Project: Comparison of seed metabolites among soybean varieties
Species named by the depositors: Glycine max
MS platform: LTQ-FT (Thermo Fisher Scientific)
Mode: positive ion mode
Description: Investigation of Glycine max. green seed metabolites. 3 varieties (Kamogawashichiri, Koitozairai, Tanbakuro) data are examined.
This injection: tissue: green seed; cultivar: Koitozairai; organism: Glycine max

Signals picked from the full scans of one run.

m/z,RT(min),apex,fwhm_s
141.139,54.07,1.1e3,12
1119.653,54.07,1.1e3,25
282.282,54.11,4.8e3,19
282.274,54.11,4.2e3,22
376.019,54.11,2.5e3,40
1101.609,54.11,1.6e3,109
1141.619,54.11,1.3e3,17
562.322,54.11,1.2e3,109
141.138,54.11,9.7e2,12
377.032,54.11,9.2e2,41
1123.510,54.15,3.8e3,156
1123.592,54.15,3.1e3,75
1125.712,54.15,2.9e3,51
764.538,54.15,1.4e3,43
569.806,54.15,1.0e3,88
282.290,54.15,7.7e2,22
898.631,54.18,2.7e3,70
1126.688,54.18,2.3e3,129
1133.710,54.18,1.6e3,38
1041.485,54.18,9.8e2,17
378.041,54.22,3.2e3,37
378.016,54.22,2.4e3,15
694.496,54.22,2.1e3,48
626.279,54.22,1.1e3,12
1103.787,54.22,8.7e2,20
1123.817,54.27,1.8e3,35
1123.900,54.27,1.4e3,64
1123.864,54.27,1.2e3,43
376.054,54.27,1.0e3,47
236.184,54.31,3.2e3,48
806.541,54.31,1.5e3,29
610.260,54.31,1.1e3,29
1118.850,54.31,1.0e3,29
376.019,54.36,2.3e3,21
376.050,54.36,1.1e3,38
609.230,54.36,8.0e2,21
1118.649,54.40,1.2e3,58
189.015,54.40,8.8e2,27
584.418,54.44,2.4e3,19
1120.696,54.44,1.5e3,111
1103.755,54.44,8.0e2,57
1141.750,54.44,7.6e2,19
583.415,54.49,3.2e3,21
593.276,54.49,2.6e3,16
540.945,54.49,1.3e3,14
235.169,54.49,7.7e2,27
1102.640,54.53,1.2e3,67
1119.695,54.58,3.0e3,109
810.874,54.58,1.2e3,29
714.502,54.62,1.5e3,27
714.518,54.67,2.5e3,30
376.019,54.67,2.2e3,16
1118.629,54.67,1.4e3,79
1124.824,54.67,1.4e3,22
117.589,54.67,1.3e3,39
714.572,54.67,1.2e3,35
1489.084,54.71,1.7e3,35
391.284,54.71,1.4e3,57
1101.826,54.71,1.3e3,35
1132.569,54.71,1.3e3,123
715.575,54.71,1.1e3,30
715.591,54.71,7.3e2,27
1134.835,54.76,9.5e2,46
1133.711,54.80,3.3e3,49
1146.755,54.80,2.4e3,35
1132.614,54.80,1.4e3,104
696.541,54.80,1.0e3,24
306.735,54.80,8.8e2,16
566.360,54.80,7.6e2,27
776.539,54.85,3.9e3,38
1133.793,54.85,2.4e3,32
714.586,54.85,1.5e3,41
567.421,54.85,9.5e2,41
845.589,54.89,1.3e3,30
306.742,54.89,1.3e3,30
699.596,54.89,1.2e3,22
685.480,54.89,1.1e3,33
723.496,54.89,1.1e3,19
792.501,54.89,1.1e3,41
654.510,54.94,2.4e3,35
1132.873,54.94,1.2e3,82
806.578,54.98,5.3e3,41
236.184,54.98,3.2e3,38
792.478,54.98,1.2e3,46
775.496,54.98,9.4e2,35
407.245,54.98,9.1e2,33
569.826,54.98,8.3e2,27
1132.790,55.03,2.9e3,96
1132.833,55.03,2.5e3,63
793.588,55.03,8.1e2,33
792.522,55.08,1.8e3,43
1147.760,55.08,1.5e3,35
1101.638,55.08,1.3e3,60
793.548,55.08,1.0e3,16
376.019,55.12,2.0e3,19
613.445,55.12,1.1e3,35
540.948,55.12,9.2e2,22
566.350,55.12,9.0e2,25
775.579,55.12,8.1e2,30
1134.796,55.17,1.2e3,79
613.520,55.17,1.2e3,30
306.739,55.17,8.9e2,30
583.415,55.21,3.7e3,24
1133.617,55.21,1.2e3,54
559.343,55.21,1.0e3,30
792.588,55.21,9.4e2,55
1119.694,55.26,2.7e3,86
376.019,55.26,2.3e3,16
1123.782,55.26,2.1e3,30
117.589,55.26,1.2e3,14
377.033,55.26,8.4e2,47
188.016,55.26,8.2e2,16
379.030,55.26,7.6e2,38
309.998,55.30,1.2e3,49
1083.686,55.30,1.1e3,41
1123.594,55.35,2.8e3,44
236.184,55.39,3.3e3,30
380.015,55.39,7.5e2,30
377.044,55.39,7.4e2,22
1118.863,55.44,7.7e2,52
810.441,55.48,9.9e2,39
1141.619,55.48,9.4e2,36
1102.792,55.53,1.5e3,96
382.029,55.53,1.4e3,107
1101.829,55.53,1.1e3,19
609.266,55.53,1.0e3,79
626.281,55.53,8.1e2,25
1139.478,55.53,7.2e2,30
728.523,55.58,1.8e3,91
871.604,55.58,1.2e3,60
117.589,55.58,1.0e3,36
188.017,55.62,1.1e3,88
380.022,55.67,1.3e3,69
726.507,55.67,1.3e3,56
609.242,55.67,1.2e3,19
754.538,55.67,1.1e3,41
1125.766,55.67,8.7e2,93
1123.735,55.72,4.4e3,71
1123.590,55.72,3.0e3,58
381.036,55.72,2.3e3,97
561.820,55.72,1.8e3,97
1081.613,55.72,1.2e3,69
1123.554,55.76,3.3e3,99
1133.711,55.76,2.5e3,22
1123.433,55.76,1.2e3,169
1109.660,55.81,9.8e2,22
117.589,55.81,8.9e2,17
376.019,55.85,2.3e3,47
1125.562,55.85,1.1e3,97
1124.740,55.90,3.1e3,99
378.016,55.90,2.5e3,106
740.523,55.90,1.5e3,47
561.830,55.90,9.9e2,78
1123.817,55.95,2.3e3,88
1124.782,55.95,1.5e3,25
1125.603,55.95,1.1e3,25
1123.863,55.95,9.9e2,80
561.840,55.95,8.0e2,50
379.030,55.99,8.5e2,80
1139.488,56.04,8.3e2,42
872.554,56.08,8.3e2,64
308.001,56.13,1.6e3,64
610.259,56.13,8.3e2,13
309.998,56.17,1.3e3,31
1118.629,56.17,9.8e2,33
810.874,56.17,7.5e2,72
378.016,56.22,2.4e3,47
607.266,56.22,1.1e3,72
1124.598,56.26,3.0e3,64
702.507,56.26,1.6e3,44
1124.787,56.26,1.4e3,23
1126.713,56.26,1.0e3,47
1124.475,56.26,9.9e2,75
117.589,56.26,9.5e2,50
1102.827,56.26,7.7e2,14
1124.558,56.32,2.6e3,97
1123.406,56.32,8.4e2,17
1134.794,56.32,8.2e2,23
699.595,56.37,1.1e3,28
1125.712,56.41,2.5e3,88
871.627,56.41,1.3e3,39
551.408,56.50,7.5e2,14
568.428,56.55,4.6e3,23
551.425,56.55,4.2e3,16
714.519,56.55,1.9e3,22
378.044,56.55,1.7e3,33
808.557,56.55,1.6e3,19
562.322,56.55,1.6e3,33
1109.666,56.55,1.3e3,28
1132.875,56.55,1.1e3,41
1125.598,56.55,1.0e3,28
714.483,56.55,1.0e3,14
1124.439,56.59,8.2e2,36
1139.614,56.64,6.4e3,72
1134.705,56.64,1.4e3,14
715.508,56.64,1.1e3,16
716.524,56.68,5.7e3,13
833.519,56.68,5.3e3,8
714.506,56.68,1.5e3,27
785.153,56.77,6.3e3,14
966.936,56.77,4.8e3,11
965.933,56.77,4.7e3,16
773.950,56.77,4.0e3,8
1009.211,56.77,3.4e3,11
970.174,56.82,6.2e3,14
